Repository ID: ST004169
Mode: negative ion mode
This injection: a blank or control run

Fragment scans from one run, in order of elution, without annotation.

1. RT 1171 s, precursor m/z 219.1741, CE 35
ProductMz | RA [%]
--- | ---
65.997 | 3.2
78.957 | 2.2
90.008 | 0.9
106.003 | 1.6
120.971 | 0.7
121.003 | 0.9
124.998 | 1.8
136.014 | 2.4
136.998 | 1.0
148.998 | 5.2
149.982 | 2.2
157.998 | 1.3
176.009 | 3.1
176.993 | 0.8
193.025 | 0.8
200.902 | 1.7
201.988 | 4.9
219.174 | 100.0

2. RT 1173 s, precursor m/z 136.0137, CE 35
ProductMz | RA [%]
--- | ---
65.013 | 24.4
65.997 | 68.5
67.001 | 1.4
93.008 | 12.4
109.003 | 3.1
109.940 | 14.6
136.014 | 100.0

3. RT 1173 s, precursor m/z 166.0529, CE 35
ProductMz | RA [%]
--- | ---
68.994 | 1.0
79.956 | 29.1
80.964 | 2.5
90.008 | 0.8
97.003 | 1.1
150.009 | 0.8
166.053 | 100.0

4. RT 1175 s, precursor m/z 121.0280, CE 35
ProductMz | RA [%]
--- | ---
65.997 | 10.4
79.956 | 1.6
93.033 | 10.8
94.029 | 7.8
94.992 | 57.8
121.028 | 100.0

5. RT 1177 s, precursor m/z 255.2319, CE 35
ProductMz | RA [%]
--- | ---
236.907 | 0.5
255.232 | 100.0

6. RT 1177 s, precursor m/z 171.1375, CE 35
ProductMz | RA [%]
--- | ---
59.012 | 1.6
86.023 | 1.3
89.013 | 1.9
96.959 | 5.0
109.065 | 1.4
111.080 | 2.9
116.024 | 1.0
125.096 | 0.9
127.075 | 9.8
127.111 | 4.9
130.086 | 2.0
142.963 | 1.0
144.019 | 7.7
145.003 | 1.0
145.014 | 1.1
152.926 | 1.1
153.090 | 2.6
171.138 | 100.0

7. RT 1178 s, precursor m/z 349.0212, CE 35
ProductMz | RA [%]
--- | ---
78.957 | 2.4
157.014 | 5.4
165.019 | 100.0
190.015 | 6.9
206.010 | 5.0
217.026 | 2.3
266.021 | 11.6
293.032 | 10.9
294.016 | 23.5
312.848 | 2.3
321.027 | 9.2
349.020 | 26.6

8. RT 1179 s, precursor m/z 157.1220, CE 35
ProductMz | RA [%]
--- | ---
83.012 | 1.0
87.043 | 0.6
90.970 | 6.9
102.008 | 8.7
113.059 | 3.8
113.096 | 1.4
130.003 | 2.8
139.075 | 0.7
157.122 | 100.0

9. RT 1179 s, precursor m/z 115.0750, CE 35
ProductMz | RA [%]
--- | ---
59.012 | 4.5
71.012 | 4.6
71.049 | 17.1
72.044 | 2.4
73.028 | 1.0
73.039 | 0.9
74.023 | 3.0
74.992 | 4.7
87.055 | 1.2
88.039 | 0.9
89.013 | 1.5
97.028 | 3.0
97.039 | 0.9
98.023 | 2.5
115.075 | 100.0

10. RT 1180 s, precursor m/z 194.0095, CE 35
ProductMz | RA [%]
--- | ---
65.997 | 17.5
102.008 | 7.4
108.018 | 1.5
123.018 | 2.4
124.003 | 4.7
124.013 | 1.6
149.993 | 5.2
151.013 | 3.2
154.958 | 5.1
166.014 | 3.2
167.008 | 1.4
176.928 | 4.0
178.145 | 1.3
194.009 | 100.0

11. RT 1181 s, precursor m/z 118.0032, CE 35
ProductMz | RA [%]
--- | ---
52.957 | 0.6
59.012 | 2.1
65.997 | 7.7
72.007 | 2.3
73.028 | 2.8
74.023 | 5.7
74.031 | 4.4
94.992 | 10.9
118.003 | 100.0

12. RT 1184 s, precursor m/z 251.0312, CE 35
ProductMz | RA [%]
--- | ---
153.019 | 9.0
154.959 | 2.7
165.020 | 4.3
180.004 | 3.5
180.030 | 100.0
181.007 | 3.4
206.010 | 40.0
208.026 | 4.6
214.925 | 70.3
232.936 | 22.3
251.032 | 10.3

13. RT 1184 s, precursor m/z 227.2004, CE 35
ProductMz | RA [%]
--- | ---
73.028 | 1.5
83.049 | 1.0
93.076 | 1.0
102.008 | 1.4
107.899 | 1.0
117.008 | 1.5
121.028 | 1.2
125.060 | 1.5
156.030 | 2.5
157.998 | 2.0
172.014 | 1.5
183.030 | 2.6
183.138 | 2.1
184.030 | 1.6
198.016 | 1.3
199.025 | 1.1
201.005 | 2.4
227.201 | 100.0

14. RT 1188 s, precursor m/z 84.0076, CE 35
ProductMz | RA [%]
--- | ---
50.209 | 41.0
52.916 | 47.3
55.596 | 54.4
57.286 | 46.6
58.880 | 46.6
61.754 | 48.4
75.450 | 50.5
80.789 | 53.8
84.007 | 100.0

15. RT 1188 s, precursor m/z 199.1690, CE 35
ProductMz | RA [%]
--- | ---
65.997 | 0.8
73.028 | 0.9
78.957 | 2.6
101.012 | 1.2
102.008 | 1.0
111.079 | 1.0
117.008 | 1.1
126.008 | 3.2
128.024 | 1.0
137.095 | 1.2
154.003 | 2.1
154.958 | 6.4
155.106 | 8.9
155.143 | 1.7
173.009 | 1.3
181.998 | 10.7
199.169 | 100.0

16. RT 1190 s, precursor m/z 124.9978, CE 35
ProductMz | RA [%]
--- | ---
69.033 | 0.8
81.008 | 1.2
124.998 | 100.0

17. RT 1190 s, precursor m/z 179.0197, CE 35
ProductMz | RA [%]
--- | ---
65.013 | 100.0
65.997 | 52.5
87.007 | 6.5
93.008 | 5.7
108.019 | 16.5
109.003 | 80.5
117.018 | 2.1
136.014 | 51.4
152.009 | 5.8
161.044 | 7.0
161.993 | 3.8
179.022 | 6.2

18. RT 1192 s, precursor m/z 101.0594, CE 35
ProductMz | RA [%]
--- | ---
56.994 | 9.8
57.033 | 1.3
58.028 | 2.2
59.012 | 1.0
60.008 | 1.7
60.992 | 21.9
73.028 | 2.9
73.039 | 0.9
73.995 | 0.6
99.041 | 1.4
101.059 | 100.0

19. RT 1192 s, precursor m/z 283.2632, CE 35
ProductMz | RA [%]
--- | ---
84.025 | 0.5
98.919 | 0.6
166.053 | 0.6
210.939 | 0.6
216.931 | 0.6
256.037 | 1.3
283.263 | 100.0

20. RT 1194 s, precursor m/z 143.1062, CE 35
ProductMz | RA [%]
--- | ---
57.033 | 1.1
59.012 | 1.3
71.049 | 0.7
73.028 | 2.4
83.049 | 1.0
85.028 | 0.7
87.007 | 2.2
89.013 | 0.6
97.065 | 1.0
99.044 | 4.7
99.080 | 1.6
99.924 | 1.9
100.003 | 5.1
100.039 | 0.7
113.023 | 0.9
115.039 | 0.8
125.059 | 1.4
143.106 | 100.0

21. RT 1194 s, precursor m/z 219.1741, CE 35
ProductMz | RA [%]
--- | ---
65.013 | 0.8
65.997 | 2.4
78.957 | 2.1
94.991 | 0.8
106.003 | 1.3
106.869 | 0.7
121.003 | 0.8
124.997 | 0.8
136.013 | 2.6
136.998 | 1.4
148.998 | 5.0
149.982 | 1.6
157.999 | 1.1
176.008 | 2.9
198.078 | 0.7
200.902 | 1.6
201.988 | 5.3
219.174 | 100.0

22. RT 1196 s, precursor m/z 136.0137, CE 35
ProductMz | RA [%]
--- | ---
65.013 | 23.6
65.997 | 68.8
93.008 | 13.1
109.003 | 4.7
109.941 | 12.4
136.014 | 100.0

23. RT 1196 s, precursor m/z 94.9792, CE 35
ProductMz | RA [%]
--- | ---
76.969 | 100.0
94.979 | 69.9

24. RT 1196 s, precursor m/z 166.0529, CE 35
ProductMz | RA [%]
--- | ---
68.994 | 1.3
79.956 | 29.8
80.964 | 2.5
90.008 | 0.7
97.003 | 1.2
150.008 | 1.1
166.053 | 100.0

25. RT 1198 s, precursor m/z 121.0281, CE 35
ProductMz | RA [%]
--- | ---
65.997 | 9.0
93.033 | 11.1
94.028 | 7.0
94.992 | 60.8
121.028 | 100.0

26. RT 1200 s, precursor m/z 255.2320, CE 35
ProductMz | RA [%]
--- | ---
236.907 | 0.8
255.232 | 100.0

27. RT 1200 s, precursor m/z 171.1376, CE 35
ProductMz | RA [%]
--- | ---
59.012 | 1.1
89.013 | 1.1
96.959 | 4.5
99.080 | 1.2
100.986 | 1.0
109.064 | 1.5
111.080 | 3.1
125.095 | 1.3
127.075 | 10.4
127.111 | 4.1
128.079 | 0.8
130.085 | 1.2
142.964 | 1.7
144.019 | 7.1
144.055 | 0.9
152.926 | 0.9
153.091 | 3.7
171.138 | 100.0

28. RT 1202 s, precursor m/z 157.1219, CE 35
ProductMz | RA [%]
--- | ---
74.992 | 0.5
87.044 | 0.7
90.970 | 7.0
102.008 | 7.0
113.059 | 4.1
113.096 | 1.0
130.003 | 2.0
130.040 | 0.5
157.122 | 100.0

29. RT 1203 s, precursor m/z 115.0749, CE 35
ProductMz | RA [%]
--- | ---
59.012 | 4.3
64.884 | 0.5
71.012 | 4.9
71.049 | 17.2
72.044 | 2.1
73.039 | 0.8
74.023 | 1.7
74.992 | 5.5
78.965 | 0.6
87.055 | 0.8
89.013 | 1.5
97.028 | 1.8
98.023 | 2.2
115.075 | 100.0

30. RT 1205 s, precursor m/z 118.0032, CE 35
ProductMz | RA [%]
--- | ---
59.012 | 1.8
65.997 | 8.6
72.008 | 2.6
72.011 | 0.7
73.028 | 2.9
74.023 | 5.4
74.031 | 5.1
75.007 | 0.9
78.957 | 0.8
85.864 | 0.7
86.012 | 0.8
91.029 | 1.1
94.992 | 13.0
95.950 | 1.0
118.003 | 100.0

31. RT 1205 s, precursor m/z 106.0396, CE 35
ProductMz | RA [%]
--- | ---
63.961 | 0.9
64.018 | 7.3
65.013 | 17.1
65.997 | 1.6
106.040 | 100.0

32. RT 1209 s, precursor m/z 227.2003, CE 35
ProductMz | RA [%]
--- | ---
52.924 | 1.1
61.027 | 0.8
73.028 | 1.0
79.047 | 0.9
87.007 | 1.0
96.876 | 1.0
97.064 | 1.2
99.081 | 1.1
117.008 | 1.7
137.939 | 0.9
156.030 | 1.3
165.126 | 1.0
172.014 | 2.0
183.029 | 1.2
183.101 | 1.1
184.026 | 1.2
201.005 | 2.2
227.201 | 100.0

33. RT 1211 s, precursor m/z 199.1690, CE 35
ProductMz | RA [%]
--- | ---
65.997 | 0.9
78.957 | 2.5
83.048 | 0.8
99.044 | 1.0
102.008 | 1.3
111.080 | 1.4
126.008 | 1.6
128.995 | 1.0
137.095 | 1.2
154.003 | 2.1
154.958 | 6.6
155.106 | 9.5
155.143 | 0.9
157.015 | 0.9
172.014 | 1.1
173.010 | 1.4
181.998 | 8.7
199.169 | 100.0

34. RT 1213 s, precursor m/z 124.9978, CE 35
ProductMz | RA [%]
--- | ---
65.997 | 0.7
67.029 | 1.0
69.033 | 0.7
81.008 | 1.6
93.954 | 0.7
97.002 | 0.7
124.998 | 100.0

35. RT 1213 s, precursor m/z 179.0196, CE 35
ProductMz | RA [%]
--- | ---
65.013 | 100.0
65.997 | 60.6
87.007 | 8.2
93.008 | 5.7
99.007 | 2.0
108.019 | 18.4
109.003 | 84.1
136.014 | 56.1
136.998 | 2.3
152.009 | 5.2
161.044 | 7.4
161.993 | 4.1
179.022 | 7.2

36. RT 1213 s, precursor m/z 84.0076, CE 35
ProductMz | RA [%]
--- | ---
56.172 | 24.5
56.736 | 26.5
71.469 | 30.8
80.218 | 25.9
84.008 | 100.0

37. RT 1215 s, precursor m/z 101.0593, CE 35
ProductMz | RA [%]
--- | ---
56.994 | 11.5
57.033 | 1.7
58.028 | 1.9
59.012 | 1.0
60.008 | 1.2
60.992 | 24.1
73.028 | 3.0
74.023 | 0.5
89.973 | 0.6
99.041 | 1.4
101.059 | 100.0

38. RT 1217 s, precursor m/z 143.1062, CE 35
ProductMz | RA [%]
--- | ---
57.033 | 0.8
59.012 | 1.1
71.012 | 0.7
71.049 | 0.8
73.028 | 2.5
83.048 | 0.7
85.028 | 0.7
87.007 | 1.3
89.013 | 0.7
97.064 | 1.2
99.044 | 4.4
99.080 | 2.2
99.924 | 3.1
100.003 | 4.9
100.039 | 0.7
113.023 | 1.2
125.059 | 1.7
143.106 | 100.0

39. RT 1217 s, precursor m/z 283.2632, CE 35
ProductMz | RA [%]
--- | ---
126.008 | 0.5
135.943 | 0.8
166.053 | 1.2
218.107 | 0.7
256.037 | 1.0
283.263 | 100.0

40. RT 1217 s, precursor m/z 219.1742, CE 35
ProductMz | RA [%]
--- | ---
65.997 | 1.8
78.957 | 2.9
94.991 | 0.7
106.003 | 0.9
109.003 | 1.4
124.998 | 1.7
136.014 | 2.3
148.014 | 0.9
148.998 | 5.9
149.982 | 2.1
157.998 | 2.1
176.009 | 2.9
176.993 | 0.8
193.026 | 0.7
200.901 | 2.0
201.988 | 3.8
211.084 | 0.9
219.174 | 100.0

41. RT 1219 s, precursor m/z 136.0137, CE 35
ProductMz | RA [%]
--- | ---
65.013 | 25.3
65.997 | 69.0
93.008 | 12.4
109.003 | 3.7
109.940 | 12.7
136.014 | 100.0

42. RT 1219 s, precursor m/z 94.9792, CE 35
ProductMz | RA [%]
--- | ---
76.969 | 100.0
94.979 | 70.2

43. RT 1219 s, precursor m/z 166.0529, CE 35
ProductMz | RA [%]
--- | ---
68.994 | 1.0
79.956 | 30.0
80.964 | 2.3
97.003 | 1.1
124.014 | 0.6
150.009 | 0.9
166.053 | 100.0

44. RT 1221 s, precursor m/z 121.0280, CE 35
ProductMz | RA [%]
--- | ---
65.997 | 8.0
66.033 | 1.8
93.033 | 8.9
94.028 | 6.6
94.992 | 66.3
121.028 | 100.0

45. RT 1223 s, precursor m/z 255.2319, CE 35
ProductMz | RA [%]
--- | ---
236.907 | 0.8
255.232 | 100.0

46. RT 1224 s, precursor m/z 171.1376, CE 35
ProductMz | RA [%]
--- | ---
59.012 | 2.9
65.013 | 1.1
89.013 | 1.6
96.958 | 4.2
99.080 | 1.1
109.064 | 1.5
111.080 | 3.1
116.024 | 1.1
125.096 | 0.8
127.075 | 9.9
127.111 | 4.4
130.086 | 1.2
142.963 | 1.2
144.019 | 5.6
145.003 | 1.7
145.013 | 0.9
153.090 | 2.4
171.138 | 100.0

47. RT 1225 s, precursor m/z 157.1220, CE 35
ProductMz | RA [%]
--- | ---
74.992 | 0.7
83.012 | 0.6
90.970 | 7.2
102.008 | 6.7
113.059 | 3.2
113.096 | 0.7
130.003 | 1.2
130.040 | 0.6
157.122 | 100.0

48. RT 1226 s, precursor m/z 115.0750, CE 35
ProductMz | RA [%]
--- | ---
57.938 | 0.6
59.012 | 3.4
71.012 | 4.8
71.049 | 15.3
72.044 | 1.6
74.023 | 3.0
74.992 | 4.6
75.993 | 0.9
87.055 | 1.4
89.013 | 1.5
96.976 | 0.7
97.028 | 2.5
97.039 | 1.5
98.023 | 2.5
115.075 | 100.0

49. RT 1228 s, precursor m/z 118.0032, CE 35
ProductMz | RA [%]
--- | ---
58.017 | 0.9
59.012 | 2.7
60.992 | 0.8
65.013 | 2.1
65.997 | 7.5
72.008 | 3.5
73.028 | 1.7
74.023 | 7.1
74.031 | 4.2
91.029 | 1.9
94.992 | 9.9
118.003 | 100.0

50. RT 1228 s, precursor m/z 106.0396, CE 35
ProductMz | RA [%]
--- | ---
63.961 | 1.5
64.018 | 7.1
65.013 | 15.1
65.997 | 2.0
78.985 | 1.1
106.040 | 100.0

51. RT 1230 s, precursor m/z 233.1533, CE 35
ProductMz | RA [%]
--- | ---
136.013 | 1.7
178.015 | 1.4
178.922 | 1.2
181.992 | 1.2
190.015 | 2.2
191.991 | 1.1
192.976 | 1.3
214.924 | 6.7
233.154 | 100.0

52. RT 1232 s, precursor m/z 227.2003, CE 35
ProductMz | RA [%]
--- | ---
57.033 | 1.0
73.028 | 2.2
73.041 | 0.9
102.008 | 1.4
117.008 | 1.0
128.938 | 1.5
140.009 | 1.5
142.825 | 1.1
153.925 | 1.0
156.030 | 1.4
157.999 | 1.2
169.850 | 1.2
172.015 | 1.2
183.102 | 1.3
184.026 | 1.7
198.017 | 1.5
201.004 | 2.7
227.201 | 100.0

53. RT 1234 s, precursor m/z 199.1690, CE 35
ProductMz | RA [%]
--- | ---
57.033 | 0.6
59.012 | 0.8
65.997 | 0.8
73.028 | 1.2
77.886 | 0.8
78.958 | 2.9
87.007 | 0.8
111.080 | 1.0
126.008 | 2.5
137.060 | 0.9
137.095 | 2.1
154.003 | 1.9
154.958 | 6.2
155.106 | 10.6
172.014 | 1.5
181.998 | 8.9
199.169 | 100.0

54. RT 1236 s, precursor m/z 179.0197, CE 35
ProductMz | RA [%]
--- | ---
65.013 | 100.0
65.997 | 53.3
87.007 | 7.8
93.008 | 4.8
94.992 | 2.9
99.007 | 2.2
108.019 | 18.1
109.003 | 84.8
110.006 | 2.0
136.014 | 52.9
152.009 | 5.4
161.044 | 8.2
161.993 | 4.2
179.022 | 6.4

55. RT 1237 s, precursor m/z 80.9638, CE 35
ProductMz | RA [%]
--- | ---
54.898 | 0.6
55.955 | 0.6
60.992 | 1.0
62.996 | 2.8
80.964 | 100.0

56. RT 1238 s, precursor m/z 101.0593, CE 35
ProductMz | RA [%]
--- | ---
56.994 | 11.3
57.033 | 1.4
58.028 | 2.2
59.012 | 0.9
60.008 | 1.2
60.992 | 20.2
73.028 | 2.8
73.039 | 0.7
99.042 | 2.0
101.059 | 100.0

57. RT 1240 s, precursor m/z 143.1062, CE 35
ProductMz | RA [%]
--- | ---
57.033 | 0.8
59.012 | 0.7
71.012 | 0.8
73.028 | 2.0
76.990 | 0.7
83.049 | 0.9
85.028 | 0.7
87.007 | 0.7
97.064 | 1.4
99.044 | 3.8
99.080 | 1.5
99.924 | 2.2
100.003 | 5.2
100.039 | 1.2
115.039 | 0.6
116.023 | 0.7
125.059 | 1.4
143.106 | 100.0

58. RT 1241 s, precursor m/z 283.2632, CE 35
ProductMz | RA [%]
--- | ---
55.995 | 0.5
121.833 | 0.5
135.944 | 0.7
166.053 | 1.0
204.829 | 0.5
239.202 | 0.6
256.036 | 0.6
266.922 | 0.6
283.263 | 100.0

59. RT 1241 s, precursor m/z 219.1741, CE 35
ProductMz | RA [%]
--- | ---
65.013 | 0.7
65.997 | 2.0
78.957 | 2.1
94.992 | 1.2
106.003 | 1.0
109.003 | 0.7
109.996 | 0.8
124.998 | 1.1
133.064 | 0.7
136.013 | 1.6
148.998 | 5.2
149.981 | 1.9
157.998 | 1.0
176.008 | 3.1
193.026 | 0.8
200.901 | 2.0
201.988 | 3.5
219.174 | 100.0

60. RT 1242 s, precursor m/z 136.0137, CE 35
ProductMz | RA [%]
--- | ---
65.013 | 24.3
65.997 | 65.2
93.008 | 11.0
109.003 | 3.4
109.941 | 15.7
136.014 | 100.0

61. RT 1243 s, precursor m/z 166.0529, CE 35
ProductMz | RA [%]
--- | ---
68.994 | 1.0
79.956 | 30.4
80.964 | 2.5
97.003 | 0.9
150.008 | 1.0
166.053 | 100.0

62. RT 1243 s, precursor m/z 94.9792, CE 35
ProductMz | RA [%]
--- | ---
76.969 | 100.0
94.979 | 73.6

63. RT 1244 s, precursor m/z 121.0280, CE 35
ProductMz | RA [%]
--- | ---
65.997 | 7.9
66.033 | 2.4
93.033 | 9.5
94.028 | 7.5
94.992 | 71.5
121.028 | 100.0

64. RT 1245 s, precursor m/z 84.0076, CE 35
ProductMz | RA [%]
--- | ---
56.844 | 26.8
56.847 | 31.4
84.008 | 100.0

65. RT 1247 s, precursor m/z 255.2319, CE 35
ProductMz | RA [%]
--- | ---
236.908 | 0.6
255.232 | 100.0

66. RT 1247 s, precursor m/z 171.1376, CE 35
ProductMz | RA [%]
--- | ---
59.012 | 1.6
71.049 | 0.8
78.958 | 0.9
82.081 | 0.7
86.023 | 0.9
89.013 | 1.4
96.959 | 4.8
109.064 | 0.9
111.080 | 2.5
116.024 | 1.0
125.096 | 0.7
127.075 | 8.3
127.111 | 4.6
130.086 | 1.2
144.019 | 5.0
145.014 | 1.2
153.090 | 3.4
171.138 | 100.0

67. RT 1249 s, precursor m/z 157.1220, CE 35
ProductMz | RA [%]
--- | ---
74.992 | 0.8
83.012 | 0.7
90.970 | 6.6
97.064 | 0.6
102.008 | 6.8
113.020 | 0.5
113.059 | 3.4
113.096 | 1.1
130.003 | 1.2
130.040 | 0.9
157.122 | 100.0

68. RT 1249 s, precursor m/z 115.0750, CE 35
ProductMz | RA [%]
--- | ---
59.013 | 3.2
63.923 | 0.6
69.033 | 0.7
71.012 | 5.1
71.049 | 17.3
72.044 | 2.6
73.039 | 0.7
74.023 | 2.6
74.992 | 3.8
87.055 | 0.9
89.013 | 1.5
96.940 | 0.7
96.976 | 0.8
97.028 | 2.1
98.023 | 2.6
115.075 | 100.0

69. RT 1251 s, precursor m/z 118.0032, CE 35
ProductMz | RA [%]
--- | ---
59.012 | 2.9
65.013 | 1.2
65.997 | 7.1
72.008 | 4.1
73.028 | 3.2
74.023 | 7.6
74.031 | 5.1
93.990 | 0.9
94.992 | 12.1
100.010 | 0.9
105.005 | 0.9
118.003 | 100.0

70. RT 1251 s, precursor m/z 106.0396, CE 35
ProductMz | RA [%]
--- | ---
61.079 | 0.9
64.018 | 8.2
65.013 | 14.5
65.914 | 1.1
65.997 | 1.8
78.985 | 1.5
85.048 | 1.1
106.040 | 100.0

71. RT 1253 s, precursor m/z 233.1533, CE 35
ProductMz | RA [%]
--- | ---
69.937 | 0.9
83.048 | 1.7
97.064 | 1.2
136.014 | 1.9
190.014 | 2.8
192.974 | 1.3
214.925 | 5.0
214.942 | 1.7
233.154 | 100.0

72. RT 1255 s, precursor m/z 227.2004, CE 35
ProductMz | RA [%]
--- | ---
55.891 | 1.0
73.028 | 2.6
83.049 | 1.3
87.007 | 1.4
101.013 | 1.1
157.999 | 1.3
183.029 | 1.6
183.103 | 1.3
183.138 | 2.0
184.027 | 1.4
201.005 | 2.6
227.201 | 100.0

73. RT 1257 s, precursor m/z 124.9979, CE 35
ProductMz | RA [%]
--- | ---
52.935 | 0.6
62.971 | 0.7
69.033 | 1.4
72.088 | 0.6
80.028 | 0.6
81.007 | 0.9
86.032 | 0.6
124.998 | 100.0

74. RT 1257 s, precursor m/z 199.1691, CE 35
ProductMz | RA [%]
--- | ---
59.012 | 0.8
73.028 | 0.8
78.957 | 2.9
91.919 | 0.8
111.080 | 0.8
117.008 | 0.8
126.008 | 3.1
128.995 | 1.1
137.096 | 1.5
154.003 | 2.0
154.959 | 7.8
155.036 | 0.8
155.106 | 7.9
155.142 | 1.1
172.013 | 1.5
173.010 | 1.0
181.998 | 8.2
199.169 | 100.0
